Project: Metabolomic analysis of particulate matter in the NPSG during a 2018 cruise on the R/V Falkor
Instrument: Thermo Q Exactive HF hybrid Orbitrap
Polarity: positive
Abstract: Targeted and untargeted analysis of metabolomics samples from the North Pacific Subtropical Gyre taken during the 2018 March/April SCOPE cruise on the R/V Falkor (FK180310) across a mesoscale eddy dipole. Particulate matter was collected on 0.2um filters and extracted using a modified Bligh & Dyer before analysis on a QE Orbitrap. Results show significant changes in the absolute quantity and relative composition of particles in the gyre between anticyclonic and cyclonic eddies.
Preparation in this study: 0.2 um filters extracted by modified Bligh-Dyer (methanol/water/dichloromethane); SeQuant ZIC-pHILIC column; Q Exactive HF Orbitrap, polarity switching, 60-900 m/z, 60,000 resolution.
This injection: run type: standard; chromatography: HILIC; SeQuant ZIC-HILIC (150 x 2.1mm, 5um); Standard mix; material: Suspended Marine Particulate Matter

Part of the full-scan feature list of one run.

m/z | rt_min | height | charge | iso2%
73.065 | 13.11 | 3.7e4 | - | -
320.170 | 13.11 | 3.7e4 | - | -
130.098 | 13.11 | 3.5e4 | - | -
160.097 | 13.11 | 3.4e4 | - | -
499.952 | 13.11 | 3.2e4 | - | -
203.092 | 13.11 | 3.1e4 | - | -
283.154 | 13.12 | 6.0e4 | - | -
207.073 | 13.12 | 3.8e4 | - | -
316.000 | 13.12 | 3.6e4 | - | -
101.108 | 13.12 | 3.5e4 | - | -
251.128 | 13.12 | 3.3e4 | - | -
214.972 | 13.12 | 3.2e4 | - | -
227.270 | 13.14 | 3.2e4 | - | -
244.191 | 13.15 | 3.4e4 | - | -
239.164 | 13.15 | 3.0e4 | - | -
138.100 | 13.15 | 2.5e4 | - | -
164.107 | 13.17 | 4.7e4 | - | -
167.071 | 13.17 | 4.5e4 | - | -
229.107 | 13.17 | 4.1e4 | - | -
438.998 | 13.17 | 3.9e4 | - | -
364.196 | 13.18 | 3.6e4 | - | -
90.055 | 13.18 | 3.3e4 | - | -
63.058 | 13.18 | 2.6e4 | - | -
439.995 | 13.20 | 3.2e4 | - | -
143.003 | 13.20 | 2.9e4 | - | -
183.036 | 13.21 | 3.8e4 | - | -
123.394 | 13.21 | 3.7e4 | - | -
269.175 | 13.21 | 3.5e4 | - | -
261.133 | 13.23 | 3.1e4 | - | -
95.049 | 13.24 | 8.1e4 | - | -
122.969 | 13.24 | 6.5e4 | - | -
150.091 | 13.24 | 5.5e4 | - | -
123.111 | 13.24 | 4.6e4 | - | -
163.112 | 13.24 | 4.1e4 | - | -
152.047 | 13.24 | 4.1e4 | - | -
290.196 | 13.24 | 3.9e4 | - | -
115.123 | 13.24 | 3.2e4 | - | -
98.069 | 13.26 | 4.5e4 | - | -
142.035 | 13.26 | 4.3e4 | - | -
183.032 | 13.26 | 3.8e4 | - | -
117.102 | 13.27 | 4.2e4 | - | -
228.123 | 13.27 | 4.0e4 | - | -
84.045 | 13.27 | 3.1e4 | - | -
64.016 | 13.29 | 5.5e4 | - | -
202.180 | 13.29 | 4.6e4 | - | -
178.123 | 13.29 | 3.7e4 | - | -
97.040 | 13.29 | 3.5e4 | - | -
353.981 | 13.29 | 3.4e4 | - | -
191.107 | 13.29 | 3.4e4 | - | -
341.196 | 13.29 | 3.3e4 | - | -
309.991 | 13.29 | 3.1e4 | - | -
222.149 | 13.29 | 2.9e4 | - | -
425.044 | 13.30 | 6.9e4 | - | -
232.984 | 13.30 | 6.7e4 | - | -
135.102 | 13.30 | 5.2e4 | - | -
332.207 | 13.30 | 4.4e4 | - | -
502.915 | 13.30 | 4.3e4 | - | -
496.918 | 13.30 | 4.3e4 | - | -
153.127 | 13.30 | 3.6e4 | - | -
167.050 | 13.30 | 3.2e4 | - | -
149.082 | 13.30 | 3.0e4 | - | -
153.077 | 13.30 | 2.6e4 | - | -
73.077 | 13.32 | 6.7e4 | - | -
228.069 | 13.32 | 3.5e4 | - | -
167.093 | 13.32 | 2.8e4 | - | -
128.082 | 13.34 | 3.7e4 | - | -
131.082 | 13.34 | 3.4e4 | - | -
124.025 | 13.34 | 3.3e4 | - | -
129.066 | 13.35 | 4.4e4 | - | -
488.040 | 13.35 | 4.3e4 | - | -
72.045 | 13.37 | 3.1e4 | - | -
123.112 | 13.38 | 4.2e4 | - | -
227.270 | 13.40 | 3.4e4 | - | -
172.153 | 13.41 | 3.8e4 | - | -
499.952 | 13.41 | 3.2e4 | - | -
251.128 | 13.41 | 3.1e4 | - | -
203.092 | 13.41 | 2.6e4 | - | -
130.933 | 13.43 | 5.3e4 | - | -
214.971 | 13.43 | 4.2e4 | - | -
336.326 | 13.44 | 6.3e4 | - | -
222.170 | 13.44 | 3.8e4 | - | -
137.060 | 13.44 | 3.7e4 | - | -
143.003 | 13.44 | 3.5e4 | - | -
73.065 | 13.44 | 3.4e4 | - | -
83.086 | 13.44 | 3.3e4 | - | -
221.117 | 13.44 | 3.3e4 | - | -
101.108 | 13.44 | 3.3e4 | - | -
95.050 | 13.46 | 9.2e4 | - | -
160.097 | 13.46 | 4.6e4 | - | -
85.065 | 13.46 | 4.4e4 | - | -
165.127 | 13.46 | 3.8e4 | - | -
220.118 | 13.46 | 3.4e4 | - | -
84.045 | 13.46 | 3.2e4 | - | -
340.348 | 13.46 | 3.1e4 | - | -
123.964 | 13.47 | 5.5e4 | - | -
167.071 | 13.47 | 5.3e4 | - | -
163.133 | 13.47 | 3.9e4 | - | -
225.148 | 13.47 | 3.7e4 | - | -
127.098 | 13.49 | 5.3e4 | - | -
246.134 | 13.49 | 5.2e4 | - | -
139.087 | 13.49 | 3.9e4 | - | -
112.084 | 13.49 | 3.7e4 | - | -
253.180 | 13.49 | 3.7e4 | - | -
140.082 | 13.50 | 6.4e4 | - | -
229.107 | 13.50 | 3.5e4 | - | -
810.132 | 13.50 | 3.4e4 | - | -
649.882 | 13.50 | 3.3e4 | - | -
353.981 | 13.50 | 2.9e4 | - | -
183.138 | 13.52 | 4.6e4 | - | -
273.133 | 13.52 | 4.3e4 | - | -
261.037 | 13.52 | 3.9e4 | - | -
306.155 | 13.52 | 3.7e4 | - | -
290.196 | 13.52 | 3.6e4 | - | -
364.196 | 13.52 | 3.5e4 | - | -
436.254 | 13.52 | 3.1e4 | - | -
127.039 | 13.53 | 7.0e4 | - | -
346.222 | 13.53 | 3.2e4 | - | -
149.133 | 13.55 | 3.4e4 | - | -
95.049 | 13.56 | 8.5e4 | - | -
278.064 | 13.56 | 5.6e4 | - | -
212.212 | 13.56 | 4.7e4 | - | -
172.097 | 13.56 | 3.5e4 | - | -
243.027 | 13.56 | 3.2e4 | - | -
396.037 | 13.56 | 3.2e4 | - | -
232.190 | 13.56 | 3.1e4 | - | -
180.105 | 13.56 | 3.0e4 | - | -
222.149 | 13.56 | 3.0e4 | - | -
122.969 | 13.58 | 7.3e4 | - | -
123.112 | 13.58 | 6.6e4 | - | -
165.064 | 13.58 | 6.3e4 | - | -
324.033 | 13.58 | 5.2e4 | - | -
130.098 | 13.58 | 3.9e4 | - | -
179.143 | 13.58 | 3.8e4 | - | -
72.045 | 13.58 | 3.3e4 | - | -
218.102 | 13.58 | 3.0e4 | - | -
140.079 | 13.58 | 2.5e4 | - | -
122.547 | 13.59 | 4.9e4 | - | -
171.138 | 13.59 | 2.9e4 | - | -
341.196 | 13.61 | 3.1e4 | - | -
100.040 | 13.62 | 3.9e4 | - | -
302.196 | 13.62 | 3.8e4 | - | -
128.082 | 13.62 | 3.5e4 | - | -
294.155 | 13.62 | 3.0e4 | - | -
207.102 | 13.62 | 2.8e4 | - | -
93.041 | 13.64 | 2.7e4 | - | -
320.170 | 13.65 | 3.8e4 | - | -
105.066 | 13.65 | 3.1e4 | - | -
228.069 | 13.67 | 2.8e4 | - | -
147.117 | 13.70 | 3.8e4 | - | -
137.984 | 13.70 | 2.8e4 | - | -
65.012 | 13.71 | 3.6e4 | - | -
101.108 | 13.71 | 2.9e4 | - | -
499.951 | 13.71 | 2.9e4 | - | -
301.165 | 13.74 | 5.6e4 | - | -
142.123 | 13.74 | 4.2e4 | - | -
246.021 | 13.74 | 4.1e4 | - | -
454.961 | 13.74 | 3.6e4 | - | -
243.016 | 13.74 | 3.5e4 | - | -
167.143 | 13.74 | 3.4e4 | - | -
266.160 | 13.74 | 2.9e4 | - | -
210.113 | 13.74 | 2.9e4 | - | -
242.977 | 13.76 | 6.9e4 | - | -
234.185 | 13.76 | 5.4e4 | - | -
398.968 | 13.76 | 4.4e4 | - | -
272.970 | 13.77 | 4.0e4 | - | -
251.128 | 13.77 | 3.7e4 | - | -
278.212 | 13.77 | 3.6e4 | - | -
112.062 | 13.77 | 3.1e4 | - | -
108.081 | 13.77 | 3.1e4 | - | -
122.689 | 13.79 | 4.6e4 | - | -
239.164 | 13.79 | 3.4e4 | - | -
138.066 | 13.81 | 4.3e4 | - | -
218.975 | 13.81 | 4.0e4 | - | -
207.073 | 13.81 | 3.9e4 | - | -
340.348 | 13.81 | 3.3e4 | - | -
227.268 | 13.81 | 3.2e4 | - | -
128.082 | 13.81 | 3.0e4 | - | -
229.107 | 13.82 | 3.3e4 | - | -
123.394 | 13.84 | 4.3e4 | - | -
245.139 | 13.84 | 4.1e4 | - | -
83.050 | 13.84 | 4.0e4 | - | -
131.082 | 13.84 | 3.6e4 | - | -
149.082 | 13.84 | 3.1e4 | - | -
284.004 | 13.85 | 5.6e4 | - | -
152.082 | 13.85 | 4.9e4 | - | -
164.107 | 13.85 | 4.0e4 | - | -
103.051 | 13.85 | 3.7e4 | - | -
502.915 | 13.85 | 3.5e4 | - | -
352.196 | 13.85 | 3.3e4 | - | -
142.035 | 13.87 | 4.0e4 | - | -
93.041 | 13.87 | 3.9e4 | - | -
332.207 | 13.87 | 3.9e4 | - | -
180.102 | 13.87 | 3.7e4 | - | -
171.959 | 13.88 | 3.7e4 | - | -
329.964 | 13.88 | 3.6e4 | - | -
290.196 | 13.90 | 3.3e4 | - | -
105.066 | 13.91 | 3.9e4 | - | -
126.078 | 13.91 | 2.9e4 | - | -
224.979 | 13.93 | 6.0e4 | - | -
165.064 | 13.93 | 5.6e4 | - | -
